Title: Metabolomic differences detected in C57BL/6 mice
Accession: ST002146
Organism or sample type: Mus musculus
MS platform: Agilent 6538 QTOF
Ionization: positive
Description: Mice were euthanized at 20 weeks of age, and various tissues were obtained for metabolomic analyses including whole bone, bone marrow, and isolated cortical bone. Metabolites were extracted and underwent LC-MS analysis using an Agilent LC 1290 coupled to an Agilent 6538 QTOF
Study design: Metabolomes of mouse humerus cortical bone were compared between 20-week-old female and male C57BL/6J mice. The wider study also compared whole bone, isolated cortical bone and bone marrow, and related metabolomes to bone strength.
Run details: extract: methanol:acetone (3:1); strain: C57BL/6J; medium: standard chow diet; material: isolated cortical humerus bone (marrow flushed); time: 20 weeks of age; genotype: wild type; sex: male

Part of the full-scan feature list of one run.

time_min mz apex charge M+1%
3.63 838.381 2.0e3 - -
3.63 520.593 1.9e3 - -
3.63 864.387 1.9e3 - -
3.63 580.550 1.9e3 - -
3.63 538.568 1.8e3 - -
3.63 764.452 1.8e3 - -
3.63 940.326 1.7e3 - -
3.63 738.446 1.5e3 - -
3.63 454.691 1.5e3 - -
3.63 900.425 1.5e3 - -
3.63 994.327 1.4e3 - -
3.63 668.592 1.4e3 - -
3.63 936.366 1.4e3 - -
3.63 230.805 1.3e3 - -
3.63 894.387 1.3e3 - -
3.63 966.324 1.3e3 - -
3.63 872.333 1.3e3 - -
3.63 1084.236 1.3e3 - -
3.63 1122.218 1.3e3 - -
3.63 964.326 1.2e3 - -
3.66 116.887 7.7e3 - -
3.66 288.765 5.7e3 - -
3.66 1125.639 5.7e3 1 62
3.66 304.735 5.4e3 - -
3.66 627.265 5.3e3 1 36
3.66 302.741 3.2e3 - -
3.66 170.850 2.7e3 - -
3.66 420.654 2.6e3 - -
3.66 608.549 2.4e3 - -
3.66 474.661 2.2e3 - -
3.66 540.652 2.0e3 - -
3.66 626.612 2.0e3 - -
3.66 680.488 2.0e3 - -
3.66 643.235 2.0e3 - -
3.66 582.806 1.9e3 - -
3.66 848.413 1.8e3 - -
3.66 468.717 1.6e3 - -
3.66 244.779 1.6e3 - -
3.66 666.507 1.6e3 - -
3.66 381.073 1.5e3 - -
3.66 788.456 1.4e3 - -
3.66 862.442 1.3e3 - -
3.68 306.736 3.3e3 - -
3.68 604.309 3.0e3 - -
3.68 430.685 2.7e3 - -
3.68 365.100 2.6e3 - -
3.68 637.295 2.5e3 - -
3.68 246.780 2.3e3 - -
3.68 716.525 2.1e3 - -
3.68 730.500 1.8e3 - -
3.68 747.480 1.7e3 - -
3.68 974.356 1.6e3 - -
3.68 858.446 1.6e3 - -
3.68 942.404 1.6e3 - -
3.68 866.384 1.3e3 - -
3.68 1004.352 1.3e3 - -
3.70 616.580 2.1e3 - -
3.70 172.847 2.0e3 - -
3.70 298.791 1.8e3 - -
3.70 320.712 1.8e3 - -
3.70 852.492 1.8e3 - -
3.70 1118.281 1.6e3 - -
3.70 268.052 1.6e3 - -
3.70 482.696 1.5e3 - -
3.70 860.435 1.5e3 - -
3.70 842.466 1.5e3 - -
3.70 806.428 1.5e3 - -
3.70 826.491 1.4e3 - -
3.70 550.685 1.4e3 - -
3.70 884.454 1.3e3 - -
3.70 986.382 1.2e3 - -
3.73 146.115 3.1e3 - -
3.73 758.502 2.0e3 - -
3.73 742.525 1.9e3 - -
3.73 542.651 1.7e3 - -
3.75 625.272 5.3e3 - -
3.75 609.304 4.8e3 - -
3.75 188.031 3.5e3 - -
3.75 424.737 2.7e3 - -
3.75 566.656 2.1e3 - -
3.75 242.071 2.0e3 - -
3.75 800.483 2.0e3 - -
3.75 608.643 1.8e3 - -
3.75 910.451 1.6e3 - -
3.75 484.693 1.4e3 - -
3.75 724.553 1.4e3 - -
3.75 778.556 1.3e3 - -
3.75 968.410 1.3e3 - -
3.75 824.492 1.2e3 - -
3.77 610.635 1.7e3 - -
3.77 752.556 1.6e3 - -
3.77 768.535 1.5e3 - -
3.77 878.498 1.5e3 - -
3.77 225.985 1.4e3 - -
3.77 936.453 1.3e3 - -
3.77 894.477 1.3e3 - -
3.79 586.860 2.1e3 - -
3.79 618.671 1.9e3 - -
3.79 660.648 1.6e3 - -
3.79 624.611 1.4e3 - -
3.79 676.628 1.3e3 - -
3.82 1169.664 7.5e3 1 60
3.82 240.834 3.4e3 - -
3.82 243.177 3.3e3 - -
3.82 178.140 3.1e3 - -
3.82 1153.692 2.7e3 1 47
3.82 450.739 2.3e3 - -
3.82 760.592 2.2e3 - -
3.82 622.336 2.0e3 - -
3.82 972.486 1.6e3 - -
3.84 594.340 6.3e3 2 57
3.84 238.836 4.1e3 - -
3.84 254.810 4.1e3 - -
3.84 202.175 2.6e3 - -
3.84 595.349 2.3e3 - -
3.84 438.712 1.5e3 - -
3.84 872.549 1.5e3 - -
3.84 576.685 1.5e3 - -
3.84 322.046 1.5e3 - -
3.84 602.695 1.5e3 - -
3.84 818.541 1.5e3 - -
3.84 886.531 1.5e3 - -
3.84 762.578 1.2e3 - -
3.86 318.157 7.9e3 - -
3.86 184.089 5.5e3 - -
3.86 266.840 3.5e3 - -
3.86 391.188 2.9e3 - -
3.86 602.328 2.4e3 - -
3.86 560.711 2.0e3 - -
3.86 511.264 1.8e3 - -
3.86 306.072 1.7e3 - -
3.86 132.099 1.7e3 - -
3.86 702.629 1.7e3 - -
3.86 856.578 1.6e3 - -
3.86 744.611 1.6e3 - -
3.86 406.768 1.5e3 - -
3.86 954.517 1.5e3 - -
3.86 912.541 1.5e3 - -
3.86 350.803 1.4e3 - -
3.86 828.572 1.4e3 - -
3.86 956.517 1.4e3 - -
3.86 840.602 1.4e3 - -
3.86 1014.473 1.3e3 - -
3.86 988.463 1.3e3 - -
3.86 616.675 1.3e3 - -
3.86 534.709 1.2e3 - -
3.86 938.537 1.2e3 - -
3.88 248.866 8.8e3 - -
3.88 671.292 5.0e3 - -
3.88 250.862 4.7e3 - -
3.88 218.915 3.6e3 - -
3.88 672.915 3.0e3 - -
3.88 434.765 2.5e3 - -
3.88 296.289 1.7e3 - -
3.88 527.240 1.7e3 - -
3.88 448.741 1.5e3 - -
3.88 796.621 1.5e3 - -
3.88 844.550 1.3e3 - -
3.91 681.323 7.7e3 1 33
3.91 697.292 4.2e3 - -
3.91 158.114 3.6e3 - -
3.91 267.073 3.3e3 - -
3.91 687.263 3.0e3 - -
3.91 500.757 1.9e3 - -
3.91 838.603 1.9e3 - -
3.91 476.747 1.8e3 - -
3.91 664.426 1.8e3 - -
3.91 696.686 1.8e3 - -
3.91 870.553 1.8e3 - -
3.91 570.745 1.7e3 - -
3.91 218.170 1.7e3 - -
3.91 930.510 1.7e3 - -
3.91 982.523 1.5e3 - -
3.91 169.168 1.4e3 - -
3.91 950.571 1.4e3 - -
3.91 190.908 1.2e3 - -
3.91 464.720 1.2e3 - -
3.91 1048.517 1.2e3 - -
3.91 921.460 1.2e3 - -
3.93 318.660 4.2e3 - -
3.93 229.149 3.8e3 - -
3.93 208.152 2.8e3 - -
3.93 432.766 2.4e3 - -
3.93 139.910 2.3e3 - -
3.93 948.568 2.1e3 - -
3.93 458.771 2.0e3 - -
3.93 460.770 1.9e3 - -
3.93 428.817 1.9e3 - -
3.93 712.657 1.9e3 - -
3.93 384.837 1.8e3 - -
3.93 812.592 1.8e3 - -
3.93 670.680 1.7e3 - -
3.93 874.632 1.7e3 - -
3.93 864.608 1.7e3 - -
3.93 722.682 1.7e3 - -
3.93 790.674 1.7e3 - -
3.93 474.752 1.6e3 - -
3.93 374.813 1.5e3 - -
3.93 990.549 1.4e3 - -
3.93 1024.500 1.3e3 - -
